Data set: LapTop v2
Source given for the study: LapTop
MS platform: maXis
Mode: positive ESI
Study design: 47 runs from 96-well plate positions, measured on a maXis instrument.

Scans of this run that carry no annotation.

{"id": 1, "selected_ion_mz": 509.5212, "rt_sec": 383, "x": [506.4482, 107.1051, 336.9236, 165.1753, 95.1039, 385.2536, 481.4123, 172.0774, 504.8998, 233.2651, 179.0969, 179.1262, 199.1409, 60.0390, 159.1518, 179.0439, 123.0665, 199.1865, 157.1430, 178.1478, 185.1646, 212.1139, 443.4258, 495.4226, 157.1255, 173.1643, 227.1358, 293.2704], "I": [100, 67, 65, 64, 62, 62, 60, 57, 56, 55, 54, 54, 54, 53, 53, 53, 52, 52, 51, 51, 48, 48, 48, 48, 47, 47, 47, 47]}

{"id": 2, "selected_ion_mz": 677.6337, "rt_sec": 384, "x": [184.1100, 325.2619, 409.2601, 376.3170, 489.4140, 177.1312, 621.3676, 675.5593, 379.3300, 559.4522, 493.4277, 675.6498, 471.2130, 675.0314, 409.2997, 367.2810, 521.4315, 393.2334, 651.5158, 663.5465, 159.1467, 355.3447, 389.1757, 383.2546, 664.5828, 391.3247, 674.5847, 255.1909], "I": [100, 96, 93, 90, 69, 62, 62, 61, 54, 49, 49, 47, 46, 46, 45, 44, 43, 42, 42, 41, 40, 40, 37, 36, 36, 36, 36, 35]}

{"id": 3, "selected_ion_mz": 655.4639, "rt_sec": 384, "x": [313.1865, 181.0627, 599.3738, 543.2982, 653.5677, 175.0513, 544.3043, 283.1664, 369.2562, 107.1074, 227.0941, 323.2701, 600.3801, 245.1787, 163.1834, 272.2388, 169.1319, 489.3834, 325.2734, 159.1489, 331.2064, 539.4133, 199.1533, 331.2801, 339.2434, 151.0425, 176.0541, 589.3922], "I": [100, 93, 92, 89, 69, 59, 52, 51, 51, 47, 42, 38, 37, 34, 32, 31, 31, 30, 30, 29, 29, 28, 28, 28, 28, 27, 26, 26]}

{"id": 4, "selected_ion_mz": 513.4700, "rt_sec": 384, "x": [289.2373, 511.4135, 221.1626, 397.3522, 399.3672, 511.4450, 109.1199, 145.1295, 441.3874, 491.0776, 511.9277, 107.1081, 353.2649, 121.1289, 341.2513, 199.0858, 335.2860, 395.3347, 149.1364, 170.1428, 281.2410, 305.2924, 95.1096, 286.2421, 109.9858, 135.1615, 203.2205, 249.1971], "I": [100, 91, 90, 83, 79, 77, 67, 64, 62, 54, 54, 53, 52, 51, 50, 49, 49, 49, 48, 47, 47, 47, 46, 46, 46, 46, 46, 46]}

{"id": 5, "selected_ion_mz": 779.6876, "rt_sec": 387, "x": [777.6003, 775.5939, 237.1449, 163.1388, 227.1582, 171.1236, 145.1193, 271.2100, 289.2263, 776.6104, 429.2801, 487.3305, 501.0340, 464.3592, 108.0398, 189.1858, 291.1976, 232.0645, 261.1800, 708.5876, 107.1020, 256.2753, 744.5135, 109.1194, 177.1413, 348.1708, 445.3603, 491.3709], "I": [100, 81, 76, 74, 74, 72, 70, 70, 63, 60, 58, 55, 54, 53, 52, 52, 50, 49, 49, 49, 48, 48, 48, 47, 47, 47, 47, 47]}

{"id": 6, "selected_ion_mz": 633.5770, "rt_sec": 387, "x": [513.4449, 514.4559, 631.4879, 142.9568, 317.2180, 631.5218, 151.0571, 107.1053, 187.1345, 553.4280, 503.3914, 243.1539, 279.1863, 283.1559, 311.2921, 131.1036, 529.4431, 630.3190, 630.4795, 239.1255, 421.3365, 515.4526, 442.3481, 519.4000, 162.0600, 165.1467, 199.1745, 255.1814], "I": [100, 56, 47, 37, 37, 35, 34, 30, 28, 28, 26, 25, 25, 25, 24, 22, 22, 22, 22, 21, 20, 20, 19, 19, 19, 18, 18, 18]}

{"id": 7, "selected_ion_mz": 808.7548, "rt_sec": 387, "x": [184.0997, 790.6635, 805.6022, 125.0196, 355.3278, 650.5476, 806.6346, 689.5763, 369.3437, 185.1008, 392.2907, 142.1071, 482.3477, 293.1557, 806.5056, 277.2149, 478.4120, 473.8777, 772.6750, 793.6266, 201.1494, 806.5791, 250.1745], "I": [100, 10, 9, 7, 7, 6, 6, 6, 5, 5, 5, 5, 5, 5, 5, 5, 5, 4, 4, 4, 4, 4, 4]}

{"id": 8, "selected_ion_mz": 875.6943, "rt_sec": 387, "x": [796.6625, 873.6305, 184.1019, 136.0748, 613.4422, 591.3102, 307.1873, 873.7213, 809.5360, 228.1552, 534.3896, 261.2237, 314.8710, 738.1786, 872.5472, 171.1694, 272.2130, 592.3740, 696.7485, 321.2794, 417.3906, 407.2316, 299.1959, 541.3211, 795.6745, 265.1821, 281.2568, 353.2775], "I": [100, 87, 85, 77, 74, 73, 71, 70, 68, 67, 67, 66, 66, 66, 66, 65, 65, 65, 64, 63, 63, 62, 61, 61, 60, 59, 59, 59]}

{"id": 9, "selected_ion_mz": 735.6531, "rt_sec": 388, "x": [733.5947, 171.1239, 405.3191, 463.3513, 360.2861, 294.7544, 731.5943, 507.3561, 171.1563, 110.1308, 268.1689, 427.3972, 395.2991, 177.1526, 243.1652, 347.2100, 401.3458, 513.3830, 595.4488, 191.1199, 281.1429, 463.8479, 733.6827, 315.2840, 321.2884, 451.4094, 465.3310, 505.3511], "I": [100, 62, 57, 51, 49, 41, 41, 41, 38, 37, 36, 36, 35, 35, 34, 34, 34, 34, 34, 33, 33, 33, 33, 32, 32, 32, 32, 32]}

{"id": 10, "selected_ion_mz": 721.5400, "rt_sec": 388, "x": [601.5323, 719.5768, 603.5447, 265.1513, 602.5368, 149.1249, 239.1365, 142.9631, 717.5670, 718.5977, 227.1732, 109.1210, 399.3661, 323.2894, 331.2432, 557.4860, 205.1811, 243.1599, 667.4930, 371.2810, 585.4352, 197.1181, 533.4301, 333.1751, 661.4581, 247.1725, 283.3177, 718.5449], "I": [100, 49, 33, 30, 28, 28, 27, 25, 21, 21, 20, 19, 19, 18, 18, 17, 17, 17, 17, 16, 16, 16, 15, 15, 15, 14, 14, 14]}

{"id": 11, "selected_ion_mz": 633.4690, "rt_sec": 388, "x": [513.4638, 631.5270, 317.2253, 631.4721, 345.3006, 239.1246, 287.1902, 151.0626, 630.3414, 335.2375, 142.9618, 469.4280, 488.3879, 198.1637, 266.1602, 221.1142, 133.9006, 309.1665, 319.2451, 529.4223, 109.1192, 169.1279, 171.1526, 138.1190, 181.1209, 281.2462, 629.1606, 193.1210], "I": [100, 91, 53, 50, 44, 43, 41, 41, 41, 39, 37, 32, 31, 31, 31, 30, 30, 30, 30, 30, 29, 29, 29, 29, 29, 29, 29, 28]}

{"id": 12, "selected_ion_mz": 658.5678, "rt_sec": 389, "x": [655.5379, 167.1377, 656.5292, 655.4936, 656.1959, 656.8527, 575.5129, 189.1593, 471.4250, 600.3705, 313.3212, 345.2712, 221.1704, 177.1473, 309.2204, 439.4026, 137.1564, 317.2417, 559.4260, 144.0999, 436.4087, 455.4274, 576.5002, 654.6785, 289.2834, 599.3604, 227.1648, 577.5412], "I": [100, 98, 83, 72, 71, 68, 64, 56, 54, 54, 51, 49, 46, 46, 45, 45, 45, 44, 43, 42, 41, 41, 41, 40, 40, 39, 38, 38]}

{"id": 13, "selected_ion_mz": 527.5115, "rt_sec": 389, "x": [527.5066, 297.2485, 387.3346, 121.1303, 376.3912, 339.2659, 471.5269, 121.0909, 331.2716, 109.1069, 149.0899, 525.4228, 175.1900, 385.8795, 465.1018, 203.2233, 173.1622, 151.1096, 170.0959, 420.0020, 488.6986, 177.1577, 209.0994, 129.0934, 320.2246, 397.3229, 451.8003, 163.1928], "I": [100, 2, 1, 1, 1, 1, 1, 1, 1, 1, 1, 1, 1, 1, 1, 1, 1, 1, 1, 1, 1, 1, 1, 1, 1, 1, 1, 1]}

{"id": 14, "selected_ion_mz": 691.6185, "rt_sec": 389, "x": [691.6086, 689.5859, 463.3504, 145.1343, 531.4796, 361.2879, 379.2905, 688.5839, 550.4223, 209.1696, 227.1770, 149.1349, 689.5011, 139.1035, 153.1341, 671.2651, 153.1590, 453.2259, 530.1704, 237.2261, 261.2467, 293.2903, 323.2530, 184.1130, 532.9692, 671.0076, 312.0886, 418.4304], "I": [100, 11, 8, 5, 5, 5, 5, 4, 4, 4, 4, 4, 4, 4, 3, 3, 3, 3, 3, 3, 3, 3, 3, 3, 3, 3, 3, 3]}

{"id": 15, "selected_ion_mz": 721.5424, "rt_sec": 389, "x": [721.5336, 601.5579, 719.6092, 355.3636, 602.5574, 135.1518, 143.1169, 664.6095, 142.9724, 618.5186, 719.9299, 171.1418, 351.2890, 211.1824, 321.2360, 533.4633, 718.6206, 153.1922, 377.3151, 700.6202, 203.1439, 663.5842, 309.2034, 507.4085, 375.2771, 401.3348, 717.6044, 125.1250], "I": [100, 20, 16, 8, 8, 8, 7, 7, 7, 6, 6, 6, 6, 6, 6, 6, 5, 5, 5, 5, 5, 5, 5, 5, 5, 5, 5, 5]}

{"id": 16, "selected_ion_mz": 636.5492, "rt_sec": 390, "x": [636.5453, 634.5626, 633.5657, 633.5172, 633.4675, 634.4799, 317.2420, 339.3209, 177.1559, 325.2829, 141.1201, 433.3981, 617.5689, 467.4377, 449.4092, 318.2464, 477.4179, 633.0135, 102.0923, 293.2767, 623.5759, 149.1649, 233.1728, 319.2835, 556.0258, 542.9503, 248.0716, 623.0070], "I": [100, 37, 32, 28, 20, 18, 14, 13, 11, 10, 9, 8, 8, 7, 7, 7, 7, 7, 7, 7, 7, 6, 6, 6, 6, 6, 6, 6]}

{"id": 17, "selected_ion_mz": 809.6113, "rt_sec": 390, "x": [184.1142, 809.6076, 185.1187, 689.6172, 125.0293, 109.1238, 107.1116, 152.1062, 151.1472, 807.6748, 499.3685, 248.8019, 453.4334, 117.1086, 443.9514, 117.0914, 199.1530, 525.4028, 806.6497, 331.2282, 269.2037, 325.2726, 465.4221, 790.7268, 276.2579, 191.1444, 415.2675, 563.5256], "I": [100, 59, 19, 15, 15, 14, 13, 10, 10, 10, 9, 9, 8, 8, 7, 7, 7, 7, 7, 7, 7, 7, 7, 7, 7, 6, 6, 6]}

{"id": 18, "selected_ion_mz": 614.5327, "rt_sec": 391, "x": [614.5411, 612.5049, 437.4521, 377.3340, 188.1500, 311.3677, 611.5203, 417.4479, 305.2495, 612.5836, 612.8673, 167.1499, 612.5403, 611.4700, 255.2964, 388.3358, 432.4596, 611.5905, 213.2179, 311.7480, 147.1136, 78.0382, 209.2120, 295.2346, 297.2198, 453.3717, 477.4282, 509.4378], "I": [100, 11, 8, 7, 6, 6, 6, 5, 5, 5, 5, 5, 5, 5, 4, 4, 4, 4, 4, 4, 4, 4, 4, 4, 4, 4, 4, 4]}

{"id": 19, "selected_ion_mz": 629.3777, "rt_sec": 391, "x": [629.3862, 261.1723, 627.5709, 317.2540, 409.2175, 121.1309, 593.0237, 159.1526, 277.2588, 185.1776, 410.2282, 107.1099, 507.3151, 417.3631, 241.2511, 333.2504, 627.5209, 593.5245, 626.5533, 626.5175, 180.1217, 229.2163, 555.7383, 189.0611, 501.4440, 143.1121, 253.2501, 103.0675], "I": [100, 67, 34, 23, 16, 14, 14, 14, 13, 12, 12, 12, 12, 12, 11, 11, 11, 11, 11, 10, 10, 10, 10, 10, 10, 9, 9, 9]}

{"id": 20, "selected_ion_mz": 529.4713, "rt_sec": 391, "x": [527.5187, 387.3454, 526.9750, 159.1499, 261.2077, 313.2951, 205.1680, 339.2790, 511.4642, 215.2274, 414.3754, 285.2488, 471.4282, 397.3692, 451.4342, 201.1608, 308.2606, 404.3912, 223.1570, 386.0249, 103.9638, 121.1462, 189.2142, 235.1909, 375.3336, 146.1383, 455.4616, 526.4788], "I": [100, 23, 12, 12, 12, 11, 10, 10, 10, 10, 9, 9, 9, 8, 8, 7, 7, 7, 7, 7, 7, 7, 7, 7, 7, 7, 7, 7]}

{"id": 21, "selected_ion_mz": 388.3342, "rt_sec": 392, "x": [276.1755, 148.1396, 111.0666, 176.1425, 148.1608, 194.1532, 167.1321, 121.1254, 328.2923, 109.9642, 122.1257, 125.0928, 275.9913, 216.1408, 107.0662, 100.0073, 132.1101, 210.1806, 245.2121, 131.1100, 133.1152, 233.1329, 125.0305, 149.1209, 185.1291, 199.1182, 258.1042, 325.1693], "I": [100, 47, 41, 38, 33, 30, 25, 21, 20, 18, 18, 18, 18, 18, 17, 16, 16, 16, 16, 15, 15, 15, 14, 14, 14, 14, 14, 14]}

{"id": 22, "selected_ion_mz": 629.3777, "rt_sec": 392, "x": [261.1598, 409.2058, 627.5380, 507.3042, 410.2156, 627.1776, 626.8448, 317.2357, 262.1640, 319.2581, 226.2106, 592.9892, 388.3245, 508.3035, 267.2094, 471.4008, 223.1892, 237.2714, 315.2254, 333.2354, 473.3673, 626.4955, 455.4548, 314.2113, 513.4269, 627.5018, 509.3008, 625.5394], "I": [100, 67, 42, 41, 31, 30, 28, 24, 16, 16, 15, 15, 15, 15, 14, 14, 14, 13, 13, 13, 13, 13, 13, 13, 13, 13, 12, 12]}

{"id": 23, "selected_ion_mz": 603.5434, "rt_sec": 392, "x": [570.4819, 375.2692, 601.5187, 163.1087, 447.3429, 570.9795, 403.3239, 105.0550, 275.2617, 201.2001, 296.2205, 317.2678, 161.1665, 264.1389, 307.2500, 119.1292, 255.2319, 441.0728, 149.1549, 161.0857, 220.1591, 242.2071, 339.3158, 319.2012, 388.3680, 121.1301, 351.2769, 287.2268], "I": [100, 74, 64, 46, 45, 44, 43, 41, 40, 37, 34, 34, 34, 34, 34, 32, 32, 32, 30, 30, 30, 30, 30, 29, 29, 29, 29, 28]}

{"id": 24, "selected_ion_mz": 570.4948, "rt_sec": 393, "x": [567.4857, 311.3537, 321.3032, 551.4802, 143.9694, 492.2516, 182.0681, 277.1753, 189.1744, 480.3937, 556.5212, 456.3720, 128.1179, 470.8526, 119.0684, 135.1444, 233.1481, 263.2512, 438.8496, 568.4669, 182.0145, 209.1613, 274.8923, 283.2469, 348.3386, 349.3043, 133.1131, 210.1547], "I": [100, 45, 42, 37, 30, 29, 27, 27, 27, 27, 27, 26, 26, 26, 25, 25, 25, 25, 25, 25, 24, 24, 24, 24, 24, 24, 23, 23]}

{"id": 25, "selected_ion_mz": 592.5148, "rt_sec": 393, "x": [589.5000, 551.4420, 591.0057, 590.5637, 311.3228, 312.3274, 321.2296, 590.4894, 554.9882, 253.1932, 413.4539, 417.4016, 552.4478, 301.2869, 124.1072, 262.2066, 553.4631, 153.1202, 479.4440, 555.9771, 467.3381, 133.1177, 556.0991, 177.1525, 390.3181, 273.2447, 397.7193, 397.2991], "I": [100, 85, 68, 68, 50, 39, 37, 37, 35, 35, 33, 31, 31, 29, 28, 28, 27, 27, 26, 26, 26, 25, 25, 24, 24, 23, 23, 23]}

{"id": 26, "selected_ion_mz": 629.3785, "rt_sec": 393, "x": [261.1649, 409.2164, 507.3073, 410.2180, 287.1440, 627.5499, 262.1683, 105.0551, 319.2700, 121.1213, 508.3153, 107.1066, 153.0845, 207.1523, 109.1253, 317.2340, 443.4576, 277.2058, 349.2401, 145.1311, 205.2520, 421.4006, 514.4422, 347.3352, 543.4453, 107.8474, 267.2186, 168.1301], "I": [100, 61, 51, 25, 20, 20, 17, 15, 13, 13, 13, 12, 12, 12, 11, 11, 11, 10, 10, 9, 9, 9, 9, 8, 8, 8, 8, 8]}

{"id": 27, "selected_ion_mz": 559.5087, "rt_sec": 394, "x": [559.5020, 557.4882, 468.3703, 287.3028, 329.2874, 557.5245, 188.1454, 343.3063, 113.1208, 501.4599, 279.2481, 428.7763, 178.1537, 333.2393, 139.1009, 283.2287, 552.6069, 426.7198, 167.1029, 450.3255, 195.1653, 284.9683, 178.1351, 261.2427, 149.1284, 135.1076, 352.3609, 129.0922], "I": [100, 6, 5, 5, 5, 4, 4, 4, 4, 4, 4, 4, 4, 4, 3, 3, 3, 3, 3, 3, 3, 3, 3, 3, 3, 3, 3, 3]}

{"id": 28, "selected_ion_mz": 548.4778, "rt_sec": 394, "x": [548.4725, 545.4634, 546.4672, 313.2775, 223.1772, 249.1530, 347.2859, 349.3362, 511.4759, 311.3191, 544.9481, 159.1510, 323.2738, 487.4192, 295.2991, 263.1994, 522.3976, 309.2664, 533.3952, 414.3636, 180.1152, 111.1057, 173.1357, 177.1570, 237.1747, 281.2876, 543.5844, 546.3279], "I": [100, 11, 10, 4, 3, 3, 2, 2, 2, 2, 2, 2, 2, 2, 2, 2, 2, 2, 2, 2, 2, 2, 2, 2, 2, 2, 2, 2]}

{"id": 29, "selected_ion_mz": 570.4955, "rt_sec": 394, "x": [570.4909, 568.5325, 568.4903, 567.5121, 567.4668, 549.1297, 455.3613, 409.3190, 303.7170, 109.1274, 567.7101, 568.1461, 150.1087, 343.2951, 404.9933, 545.4415, 363.3215, 97.0914, 167.1723, 259.1739, 396.3266, 567.6627, 193.1591, 211.1630, 494.4205, 279.2601, 558.4940, 385.3164], "I": [100, 18, 16, 15, 14, 13, 9, 9, 9, 8, 8, 8, 8, 8, 8, 8, 8, 8, 8, 8, 8, 8, 8, 8, 8, 8, 8, 7]}

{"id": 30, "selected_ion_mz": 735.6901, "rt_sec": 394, "x": [735.6812, 733.6115, 733.6037, 621.5590, 273.2212, 331.2741, 347.2880, 247.1855, 733.1144, 717.5950, 151.1411, 109.1233, 441.2187, 167.1106, 363.1523, 153.0959, 502.6124, 732.6191, 234.1250, 519.4247, 545.4492, 285.1933, 180.1606, 320.2631, 634.2642, 137.1238, 166.1291, 709.5137], "I": [100, 6, 2, 2, 2, 2, 2, 2, 2, 1, 1, 1, 1, 1, 1, 1, 1, 1, 1, 1, 1, 1, 1, 1, 1, 1, 1, 1]}

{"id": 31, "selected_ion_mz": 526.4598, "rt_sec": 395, "x": [387.3288, 524.4639, 329.2744, 261.1937, 483.4240, 247.2173, 465.3890, 509.4943, 524.9301, 313.2704, 393.2866, 413.3507, 327.2888, 177.2096, 245.2000, 474.9008, 523.4458, 279.3318, 331.0302, 523.9582, 127.1349, 435.3247, 287.2474, 524.7732, 390.4012, 192.1815, 363.7642, 376.2877], "I": [100, 62, 54, 51, 38, 37, 36, 35, 34, 33, 33, 31, 29, 27, 27, 27, 26, 26, 26, 26, 25, 25, 25, 25, 24, 24, 24, 24]}

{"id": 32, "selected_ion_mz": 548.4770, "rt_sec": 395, "x": [545.4501, 546.4637, 546.5099, 546.5041, 545.5062, 445.3563, 321.3049, 335.2907, 461.4148, 337.3070, 511.3755, 523.7487, 275.1730, 355.2962, 245.1861, 277.2518, 405.3368, 509.1017, 225.1303, 269.0617, 251.1711, 531.5232, 144.0985, 219.1838, 297.2109, 326.2607, 391.3172, 95.1033], "I": [100, 85, 68, 59, 53, 39, 35, 26, 25, 25, 24, 22, 20, 20, 20, 20, 19, 18, 18, 17, 17, 17, 17, 17, 17, 17, 17, 16]}

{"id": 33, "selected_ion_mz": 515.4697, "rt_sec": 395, "x": [513.4536, 213.1723, 512.4376, 399.3679, 495.4328, 227.1769, 439.3805, 289.2454, 287.2024, 181.1224, 398.3527, 221.1673, 481.4953, 455.4041, 174.1102, 496.4444, 59.9352, 291.2193, 371.3334, 385.3450, 133.1077, 165.0907, 156.9209, 163.1444, 349.3402, 415.3504, 177.2043, 193.2360], "I": [100, 15, 13, 12, 12, 12, 11, 11, 11, 11, 10, 10, 10, 10, 9, 9, 9, 9, 9, 9, 8, 8, 8, 8, 8, 8, 8, 8]}

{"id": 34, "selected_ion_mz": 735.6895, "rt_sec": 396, "x": [331.2744, 733.6454, 445.3629, 733.6316, 389.3064, 733.5988, 563.4893, 279.2103, 437.3052, 549.4543, 447.3663, 163.1427, 547.4821, 325.3461, 151.1418, 731.6317, 505.4434, 341.2586, 698.4149, 409.3723, 731.5759, 314.3439, 733.9767, 485.4593, 732.6679, 449.3080, 447.3907, 621.5565], "I": [100, 100, 97, 94, 89, 77, 68, 61, 58, 58, 57, 55, 55, 54, 53, 53, 52, 51, 50, 49, 48, 47, 47, 46, 46, 46, 44, 44]}

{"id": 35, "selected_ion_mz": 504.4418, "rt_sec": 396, "x": [501.4783, 293.2747, 233.1557, 502.4780, 133.8607, 501.4086, 299.2799, 235.1793, 285.3008, 421.2784, 477.4115, 502.4254, 233.1770, 245.2885, 265.1824, 403.6931, 161.1272, 185.1331, 321.3244, 108.1189, 309.3083, 159.1567, 167.1421, 177.1543, 182.1767, 201.1874, 203.1808, 237.1719], "I": [100, 60, 58, 57, 38, 38, 35, 34, 34, 34, 34, 34, 34, 33, 33, 33, 31, 31, 31, 31, 31, 30, 30, 30, 30, 30, 30, 30]}

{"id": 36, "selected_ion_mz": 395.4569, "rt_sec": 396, "x": [145.1314, 159.1485, 105.0895, 142.1063, 131.1124, 130.1057, 147.1485, 91.0721, 157.1334, 143.1139, 173.1679, 213.2051, 199.1909, 133.1284, 107.1085, 273.3072, 117.0938, 119.1091, 106.0979, 135.1446, 187.1874, 175.1841, 255.2619, 95.1025, 129.0945, 115.0773, 160.1536, 161.1640], "I": [100, 89, 68, 55, 51, 45, 43, 41, 41, 39, 38, 37, 35, 33, 32, 29, 29, 29, 28, 28, 27, 26, 25, 24, 24, 23, 23, 22]}

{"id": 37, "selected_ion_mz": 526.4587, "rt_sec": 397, "x": [387.3276, 413.3563, 297.2388, 411.3220, 261.1976, 313.2775, 523.4521, 443.4093, 509.4846, 275.2140, 258.2146, 450.4511, 444.3580, 471.3986, 125.0891, 60.9932, 522.5643, 234.1345, 264.2151, 229.1595, 314.2775, 524.4725, 183.2169, 523.9518, 271.2217, 337.3425, 350.2476, 351.2569], "I": [100, 67, 60, 58, 53, 51, 49, 47, 47, 45, 44, 44, 43, 42, 42, 40, 40, 39, 39, 38, 38, 38, 38, 38, 37, 37, 37, 37]}

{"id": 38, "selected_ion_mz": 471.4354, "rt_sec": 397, "x": [202.1591, 202.2069, 200.1732, 148.0771, 135.0829, 159.1166, 98.9706, 331.3179, 125.1209, 273.1527, 372.2656, 151.1027, 181.0859, 237.2669, 245.0986, 469.4100, 132.1110, 164.0864, 197.1712, 234.2014, 397.3334, 285.2614, 325.7957, 95.1058, 96.0954, 169.1390, 174.1951, 200.0860], "I": [100, 58, 54, 52, 51, 50, 48, 47, 46, 45, 45, 44, 44, 44, 43, 43, 43, 43, 43, 43, 43, 42, 42, 41, 41, 41, 41, 41]}

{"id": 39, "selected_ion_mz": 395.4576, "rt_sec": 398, "x": [145.1377, 159.1556, 119.1135, 143.1172, 131.1153, 117.0981, 120.1253, 157.1357, 133.1320, 128.0947, 129.1070, 213.2120, 107.1100, 395.4585, 109.1260, 185.1734, 105.0939, 255.2793, 91.0782, 145.1586, 147.1535, 162.1770, 160.1626, 118.1030, 144.1263, 161.1722, 199.1984, 142.1112], "I": [100, 59, 57, 56, 47, 32, 32, 32, 31, 31, 31, 30, 29, 29, 28, 28, 26, 26, 25, 25, 24, 24, 23, 22, 20, 20, 19, 19]}

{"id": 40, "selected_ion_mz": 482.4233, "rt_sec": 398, "x": [482.4297, 187.1926, 480.4598, 95.1066, 480.4221, 479.4383, 269.2902, 213.2014, 329.3189, 407.4283, 467.4576, 145.1347, 151.1507, 175.2157, 366.8080, 119.1189, 255.2665, 480.1826, 158.1428, 390.4089, 190.1381, 211.1976, 171.1632, 58.9593, 480.9193, 320.7868, 198.1847, 365.3030], "I": [100, 4, 3, 3, 3, 3, 3, 3, 3, 2, 2, 2, 2, 2, 2, 2, 2, 2, 2, 2, 2, 2, 2, 2, 2, 2, 2, 2]}

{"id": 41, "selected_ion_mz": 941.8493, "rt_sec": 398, "x": [427.3043, 647.5569, 939.9004, 137.1316, 938.7946, 939.8138, 615.5755, 313.3406, 937.8471, 403.3111, 481.4254, 373.3229, 305.2370, 677.5387, 877.6560, 278.2008, 205.1742, 393.2693, 119.1146, 191.2117, 505.4771, 233.1274, 419.3795, 613.5292, 276.2208, 329.2570, 813.2126, 189.1349], "I": [100, 94, 87, 85, 74, 74, 72, 71, 69, 54, 53, 51, 49, 49, 49, 48, 48, 48, 47, 47, 47, 45, 45, 45, 44, 44, 44, 44]}

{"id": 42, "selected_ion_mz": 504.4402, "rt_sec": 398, "x": [504.4473, 273.2433, 502.4395, 293.2834, 501.4511, 231.1714, 315.2736, 501.5007, 486.4709, 151.1167, 274.2511, 233.1744, 249.2466, 464.5586, 251.7299, 159.1547, 485.4540, 501.4166, 211.1515, 109.1258, 406.3365, 278.3401, 109.0910, 180.8675, 194.1516, 411.3830, 421.2999, 434.3676], "I": [100, 30, 18, 13, 9, 8, 8, 8, 7, 6, 6, 6, 6, 6, 6, 6, 6, 6, 5, 5, 5, 5, 5, 5, 5, 5, 5, 5]}

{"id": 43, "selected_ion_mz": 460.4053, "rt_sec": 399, "x": [460.4118, 121.1306, 457.4542, 201.2082, 458.4620, 207.0869, 155.1398, 441.4415, 289.2675, 233.1423, 299.3235, 237.2197, 177.1662, 264.1722, 237.1952, 249.2243, 333.0289, 379.3353, 143.0413, 145.1301, 265.1946, 285.3055, 325.3352, 163.0796, 211.2110, 229.2748, 233.2850, 116.9217], "I": [100, 5, 4, 3, 3, 3, 2, 2, 2, 2, 2, 2, 2, 2, 2, 2, 2, 2, 2, 2, 2, 2, 2, 2, 2, 2, 2, 2]}

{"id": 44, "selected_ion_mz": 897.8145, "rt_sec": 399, "x": [897.8257, 895.8393, 151.1102, 427.3275, 388.4737, 894.8950, 893.8251, 895.7856, 893.7399, 895.7751, 427.2880, 427.2980, 583.4598, 214.1779, 319.3032, 894.7134, 347.3772, 239.2086, 415.3853, 695.5403, 173.1387, 407.4713, 193.1689, 195.1391, 383.3104, 125.1289, 169.1332, 281.2437], "I": [100, 5, 3, 3, 2, 2, 2, 2, 2, 2, 2, 2, 2, 2, 2, 2, 2, 2, 2, 2, 2, 2, 2, 2, 2, 2, 2, 2]}

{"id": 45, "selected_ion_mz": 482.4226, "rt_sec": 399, "x": [482.4298, 480.4405, 181.1709, 479.4514, 207.2273, 203.2358, 276.2106, 285.6935, 297.2704, 114.0049, 157.1389, 137.1291, 202.2181, 251.2092, 448.2236, 197.1332, 148.1159, 222.9534, 367.3333, 119.1123, 188.0868, 205.1255, 237.1860, 173.1735, 217.2564, 163.0238, 201.2054, 276.1577], "I": [100, 7, 7, 6, 6, 6, 6, 6, 6, 5, 5, 5, 5, 5, 5, 5, 5, 5, 5, 5, 5, 5, 5, 5, 5, 5, 5, 5]}

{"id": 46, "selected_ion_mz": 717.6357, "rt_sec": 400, "x": [717.6439, 715.6154, 419.3360, 377.3604, 197.1220, 463.3581, 487.3992, 377.3212, 282.1449, 553.8165, 323.3918, 401.3260, 418.3240, 66.0682, 420.3752, 166.1362, 547.4933, 701.6063, 282.2284, 704.5746, 287.2195, 365.2363, 210.2064, 411.3381, 714.5729, 54.9585, 223.1842, 249.2023], "I": [100, 17, 10, 8, 6, 6, 6, 6, 6, 6, 6, 6, 5, 5, 5, 5, 5, 5, 5, 5, 5, 5, 5, 5, 5, 5, 5, 5]}

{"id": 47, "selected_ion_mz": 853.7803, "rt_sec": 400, "x": [851.7457, 850.7651, 808.1503, 808.6451, 461.3883, 189.7936, 199.0682, 213.1670, 133.0997, 140.0761, 397.2843, 585.4400, 850.7114, 429.3277, 741.5247, 351.2914, 497.4536, 505.4014, 589.5805, 183.2108, 353.0206, 138.1318, 247.2693, 185.1215, 294.1850, 509.4149, 700.5738, 113.9157], "I": [100, 68, 60, 60, 57, 56, 56, 55, 53, 53, 51, 51, 51, 50, 50, 50, 50, 50, 50, 49, 49, 48, 48, 47, 47, 47, 47, 46]}

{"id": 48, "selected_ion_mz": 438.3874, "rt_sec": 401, "x": [149.1650, 436.3549, 339.3387, 148.1515, 243.2616, 233.2337, 187.1917, 267.2742, 157.1280, 93.0896, 396.7732, 435.3707, 267.2218, 133.1066, 101.0944, 238.1673, 202.2202, 436.4061, 105.0880, 165.1191, 179.2328, 241.2383, 301.3153, 147.1394, 179.1689, 201.2148, 372.3102, 121.1260], "I": [100, 95, 84, 76, 70, 69, 66, 64, 63, 62, 62, 62, 60, 59, 58, 58, 57, 57, 56, 56, 56, 56, 56, 55, 55, 55, 55, 52]}

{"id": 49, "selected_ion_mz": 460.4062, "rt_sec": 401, "x": [458.9034, 458.4453, 193.1258, 355.2755, 458.3882, 204.1307, 163.1980, 443.4339, 375.2499, 279.3289, 457.4362, 172.1401, 458.1976, 240.1478, 249.1930, 261.2422, 389.3690, 111.1417, 124.1430, 303.2896, 97.1252, 107.1015, 116.0845, 289.2330, 325.8590, 410.0170, 415.4049, 175.1958], "I": [100, 67, 55, 55, 54, 46, 45, 45, 42, 41, 41, 40, 40, 38, 38, 38, 38, 36, 36, 36, 36, 36, 36, 36, 36, 36, 36, 35]}

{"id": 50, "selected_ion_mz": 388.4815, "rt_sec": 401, "x": [91.0728, 60.0015, 184.1083, 109.1195, 191.0999, 173.1592, 294.3658, 188.0715, 211.1048, 141.0428, 121.1238, 131.0771, 325.3997, 365.9678, 116.9474, 281.2565, 244.1148, 223.0846, 326.2899, 245.0883, 164.1317, 210.1553, 226.9416, 130.0387, 145.1198, 100.9784, 296.3309, 187.0122], "I": [100, 68, 66, 63, 63, 62, 59, 55, 55, 54, 52, 52, 52, 52, 51, 51, 47, 46, 46, 43, 39, 38, 38, 36, 34, 33, 28, 23]}

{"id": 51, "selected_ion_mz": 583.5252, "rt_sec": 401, "x": [581.4509, 581.5189, 581.4872, 581.5034, 581.4407, 367.2732, 567.4692, 580.4670, 439.7136, 221.2617, 379.2722, 515.5049, 309.2196, 441.3539, 155.1748, 281.2399, 565.4576, 217.1955, 355.4009, 485.6703, 118.1202, 187.1808, 219.1723, 267.2710, 311.3172, 401.3440, 215.2218, 222.2004], "I": [100, 98, 96, 80, 72, 71, 69, 68, 65, 64, 64, 64, 63, 60, 59, 59, 57, 56, 56, 56, 55, 55, 55, 55, 55, 55, 54, 54]}
